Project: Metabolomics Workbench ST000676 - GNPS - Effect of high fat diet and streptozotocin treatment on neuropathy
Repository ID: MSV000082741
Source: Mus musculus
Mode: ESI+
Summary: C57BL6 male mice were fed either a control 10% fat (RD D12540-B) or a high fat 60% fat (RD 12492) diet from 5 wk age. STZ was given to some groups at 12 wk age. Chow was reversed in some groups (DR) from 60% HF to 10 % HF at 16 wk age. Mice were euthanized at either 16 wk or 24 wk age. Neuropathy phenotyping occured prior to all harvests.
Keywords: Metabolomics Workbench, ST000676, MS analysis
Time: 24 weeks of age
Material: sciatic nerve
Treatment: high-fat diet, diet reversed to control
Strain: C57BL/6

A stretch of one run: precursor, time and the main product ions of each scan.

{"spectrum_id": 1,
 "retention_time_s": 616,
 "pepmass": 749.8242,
 "peakList": [[749.8214, 100.0], [732.7867, 5.6], [732.7645, 6.4], [732.7343, 3.4], [662.7181, 24.2], [648.6993, 97.0], [634.5787, 4.3], [608.5718, 3.5], [102.1280, 19.2]]}

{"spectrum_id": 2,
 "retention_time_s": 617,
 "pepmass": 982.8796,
 "peakList": [[877.8246, 26.4], [835.7792, 24.0], [828.6970, 15.4], [821.7660, 30.7], [820.7881, 34.0], [704.7784, 37.8], [603.5078, 17.5], [601.4987, 13.1], [599.4842, 8.7], [592.6458, 11.6], [589.5292, 8.7], [536.6144, 38.5], [184.0735, 35.6], [102.1285, 100.0]]}

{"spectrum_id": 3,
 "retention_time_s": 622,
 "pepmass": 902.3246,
 "peakList": [[902.3271, 24.0], [885.7882, 7.7], [884.7806, 10.6], [613.8925, 5.9], [605.5388, 12.9], [604.5399, 38.7], [603.5292, 53.2], [602.5209, 100.0], [601.5197, 42.2], [597.8635, 12.1]]}

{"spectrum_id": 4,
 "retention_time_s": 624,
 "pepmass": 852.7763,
 "peakList": [[852.7785, 100.0], [850.0590, 1.0], [835.6732, 1.0], [817.6499, 1.0], [711.6165, 0.7], [607.5237, 1.0], [606.5612, 0.9], [605.5314, 0.9], [581.5743, 1.0], [581.5256, 5.3], [580.5319, 5.5], [579.5177, 15.1], [578.5145, 20.2], [577.5234, 2.3], [577.5015, 9.9], [576.5150, 6.6], [555.5303, 2.3], [555.5088, 1.3], [554.5119, 7.0], [553.5101, 6.7], [552.5240, 1.5], [552.4975, 3.1], [551.5219, 1.0], [551.4982, 4.3], [550.5079, 1.6], [550.4755, 2.5], [536.6097, 14.0], [265.2520, 0.9]]}

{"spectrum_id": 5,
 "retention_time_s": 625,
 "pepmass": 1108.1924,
 "peakList": [[1108.1953, 100.0], [536.6119, 91.2]]}

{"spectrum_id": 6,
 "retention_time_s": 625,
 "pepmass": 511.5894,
 "peakList": [[509.9314, 3.9], [467.5369, 5.4], [357.3909, 50.6], [356.3899, 24.3], [341.3969, 20.3], [340.3937, 12.5], [339.3804, 37.5], [338.3768, 17.1], [301.3295, 10.6], [300.3255, 7.6], [273.2978, 100.0], [272.2945, 96.9]]}

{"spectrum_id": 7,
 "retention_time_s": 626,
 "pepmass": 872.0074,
 "peakList": [[855.7713, 10.7], [853.9060, 3.6], [687.6356, 9.6], [686.6282, 9.6], [601.5188, 11.9], [599.4802, 6.0], [593.6650, 100.0], [593.6163, 5.9], [592.6962, 5.9], [592.6586, 47.4], [575.5017, 28.8], [574.4946, 11.7], [573.5021, 8.7], [573.4803, 14.6], [537.6139, 31.0], [536.6069, 12.7], [481.5010, 5.3], [184.0748, 53.2]]}

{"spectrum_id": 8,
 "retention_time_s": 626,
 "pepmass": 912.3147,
 "peakList": [[912.3133, 100.0], [613.8882, 4.3], [612.8833, 9.1], [611.8785, 14.8], [610.8716, 21.7], [609.8654, 28.8], [608.8595, 30.5], [607.8536, 26.9], [606.8486, 2.1]]}

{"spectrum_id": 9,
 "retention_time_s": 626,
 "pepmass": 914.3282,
 "peakList": [[914.3254, 100.0], [614.8912, 2.2], [613.8909, 11.7], [612.8843, 27.5], [611.8781, 45.4], [610.8717, 55.8], [609.8656, 50.0], [608.8596, 6.4]]}

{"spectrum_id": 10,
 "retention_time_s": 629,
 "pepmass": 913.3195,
 "peakList": [[913.3224, 100.0], [613.8918, 3.4], [612.8805, 9.6], [611.8786, 15.5], [610.8753, 21.8], [609.8641, 28.1], [608.8589, 23.1], [607.8514, 2.2]]}

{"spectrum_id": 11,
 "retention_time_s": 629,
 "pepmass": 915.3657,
 "peakList": [[616.5396, 3.2], [615.5362, 3.4], [614.8944, 3.2], [613.8925, 24.3], [612.8860, 63.4], [611.8804, 100.0], [610.8737, 96.7], [609.8659, 10.5]]}

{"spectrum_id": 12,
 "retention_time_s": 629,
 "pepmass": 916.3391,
 "peakList": [[916.3404, 100.0], [614.8954, 2.0], [613.8917, 18.8], [612.8864, 46.9], [611.8796, 52.6], [610.8721, 5.3]]}
